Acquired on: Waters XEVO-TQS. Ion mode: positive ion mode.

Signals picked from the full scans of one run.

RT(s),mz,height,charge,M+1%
15,173.839,2.1e6,-,-
17,132.213,2.6e6,-,-
17,295.699,2.6e6,-,-
17,126.897,2.3e6,-,-
17,185.942,1.9e6,-,-
19,144.381,9.5e7,-,-
19,147.454,8.6e7,-,-
19,145.533,6.7e7,-,-
19,146.366,6.3e7,-,-
19,144.316,5.2e7,-,-
19,146.302,5.2e7,-,-
19,147.519,4.8e7,-,-
19,146.046,4.6e7,-,-
19,146.238,4.6e7,-,-
19,146.110,4.5e7,-,-
19,145.597,4.4e7,-,-
19,145.918,4.4e7,-,-
19,145.661,4.2e7,-,-
19,145.853,4.2e7,-,-
19,145.982,4.1e7,-,-
19,145.789,4.0e7,-,-
19,146.174,4.0e7,-,-
19,145.725,3.8e7,-,-
19,178.001,3.7e7,-,-
19,177.873,3.5e7,-,-
19,144.252,2.9e7,-,-
19,235.955,2.7e7,-,-
19,235.891,2.4e7,-,-
19,235.763,2.3e7,-,-
19,147.903,2.1e7,-,-
19,144.188,2.1e7,-,-
19,236.147,2.1e7,-,-
19,236.211,2.1e7,-,-
19,236.083,2.0e7,-,-
19,233.842,2.0e7,-,-
19,235.827,2.0e7,-,-
19,234.034,2.0e7,-,-
19,236.019,2.0e7,-,-
19,233.778,1.9e7,-,-
19,235.699,1.9e7,-,-
19,100.256,1.9e7,-,-
19,148.031,1.8e7,-,-
19,234.098,1.8e7,-,-
19,233.714,1.8e7,-,-
19,147.967,1.8e7,-,-
19,233.970,1.7e7,-,-
19,147.775,1.7e7,-,-
19,235.571,1.7e7,-,-
19,148.223,1.7e7,-,-
19,235.635,1.7e7,-,-
19,99.999,1.7e7,-,-
19,148.287,1.7e7,-,-
19,234.162,1.7e7,-,-
19,235.507,1.7e7,-,-
19,195.292,1.7e7,-,-
19,99.935,1.6e7,-,-
19,148.159,1.6e7,-,-
19,100.192,1.6e7,-,-
19,100.128,1.6e7,-,-
19,233.906,1.6e7,-,-
19,149.184,1.6e7,-,-
19,233.649,1.6e7,-,-
19,100.320,1.5e7,-,-
19,344.234,1.5e7,-,-
19,233.585,1.5e7,-,-
19,236.339,1.5e7,-,-
19,99.743,1.5e7,-,-
19,99.807,1.5e7,-,-
19,99.871,1.4e7,-,-
19,149.055,1.4e7,-,-
19,100.064,1.4e7,-,-
19,220.970,1.4e7,-,-
19,235.442,1.4e7,-,-
19,148.927,1.3e7,-,-
19,100.384,1.3e7,-,-
19,194.907,1.3e7,-,-
19,234.290,1.3e7,-,-
19,148.863,1.3e7,-,-
19,149.120,1.3e7,-,-
19,144.124,1.2e7,-,-
19,148.351,1.2e7,-,-
19,148.991,1.2e7,-,-
19,343.914,1.1e7,-,-
19,144.060,1.1e7,-,-
19,148.799,1.1e7,-,-
19,236.403,9.9e6,-,-
19,121.838,9.9e6,-,-
19,148.735,9.6e6,-,-
19,148.415,9.3e6,-,-
19,149.312,8.8e6,-,-
19,148.671,8.7e6,-,-
19,179.026,8.0e6,-,-
19,179.218,8.0e6,-,-
19,114.217,8.0e6,-,-
19,114.153,7.9e6,-,-
19,148.479,6.5e6,-,-
21,113.833,3.3e6,-,-
21,280.779,3.1e6,-,-
21,158.021,2.7e6,-,-
23,87.575,2.1e6,-,-
25,174.415,2.5e6,-,-
28,87.511,3.3e6,-,-
28,126.065,2.8e6,-,-
28,125.873,2.8e6,-,-
28,128.370,2.7e6,-,-
28,219.049,2.4e6,-,-
30,112.872,3.8e6,-,-
30,199.198,3.3e6,-,-
30,198.942,3.2e6,-,-
30,117.803,3.0e6,-,-
30,280.843,2.9e6,-,-
30,126.321,2.5e6,-,-
30,126.193,2.4e6,-,-
32,88.408,3.2e6,-,-
32,129.331,3.0e6,-,-
32,174.479,2.6e6,-,-
32,182.292,2.6e6,-,-
32,219.434,2.2e6,-,-
34,130.227,4.1e6,-,-
34,74.446,3.0e6,-,-
34,69.899,2.9e6,-,-
34,116.651,2.7e6,-,-
34,114.345,2.4e6,-,-
34,219.241,2.3e6,-,-
34,113.705,2.1e6,-,-
36,197.085,3.8e6,-,-
36,222.059,2.9e6,-,-
36,117.419,2.5e6,-,-
36,219.113,1.9e6,-,-
38,125.937,3.1e6,-,-
38,127.922,3.1e6,-,-
38,126.129,3.0e6,-,-
38,199.326,2.3e6,-,-
38,163.080,2.0e6,-,-
38,194.267,1.8e6,-,-
40,129.267,3.2e6,-,-
40,157.829,2.9e6,-,-
40,199.262,2.7e6,-,-
40,150.144,2.4e6,-,-
42,73.613,3.8e6,-,-
42,132.981,3.2e6,-,-
42,119.981,2.1e6,-,-
44,128.883,3.4e6,-,-
44,219.305,3.4e6,-,-
44,219.177,3.3e6,-,-
44,100.832,2.8e6,-,-
44,119.853,2.5e6,-,-
44,95.004,2.4e6,-,-
44,174.351,2.2e6,-,-
46,113.000,3.2e6,-,-
46,177.553,2.7e6,-,-
46,197.021,2.6e6,-,-
48,102.369,5.9e6,-,-
48,128.755,3.5e6,-,-
48,147.967,3.2e6,-,-
48,294.546,2.8e6,-,-
48,101.537,2.7e6,-,-
48,144.188,2.7e6,-,-
48,199.006,2.6e6,-,-
48,127.089,2.6e6,-,-
48,143.996,2.4e6,-,-
50,129.651,3.3e6,-,-
50,182.036,2.9e6,-,-
50,127.282,2.7e6,-,-
50,219.369,2.6e6,-,-
50,112.104,2.4e6,-,-
50,140.922,2.3e6,-,-
50,196.700,2.3e6,-,-
50,182.100,2.1e6,-,-
52,84.117,4.3e6,-,-
52,129.843,3.5e6,-,-
52,159.110,3.5e6,-,-
52,85.205,3.4e6,-,-
52,128.819,3.4e6,-,-
52,117.675,3.0e6,-,-
52,126.897,2.9e6,-,-
52,114.281,2.7e6,-,-
52,113.384,2.7e6,-,-
52,118.380,2.6e6,-,-
54,157.957,3.2e6,-,-
54,86.038,3.2e6,-,-
54,160.455,3.0e6,-,-
54,86.230,2.9e6,-,-
54,149.760,2.8e6,-,-
54,218.985,2.6e6,-,-
54,126.833,2.6e6,-,-
54,194.203,2.5e6,-,-
54,84.437,2.5e6,-,-
54,199.454,2.3e6,-,-
54,196.828,2.3e6,-,-
54,113.769,2.3e6,-,-
54,70.091,2.3e6,-,-
54,162.056,2.2e6,-,-
54,148.415,2.2e6,-,-
56,101.921,6.8e6,-,-
56,101.857,6.4e6,-,-
56,101.729,5.5e6,-,-
56,161.479,3.7e6,-,-
56,113.833,3.6e6,-,-
56,118.444,3.4e6,-,-
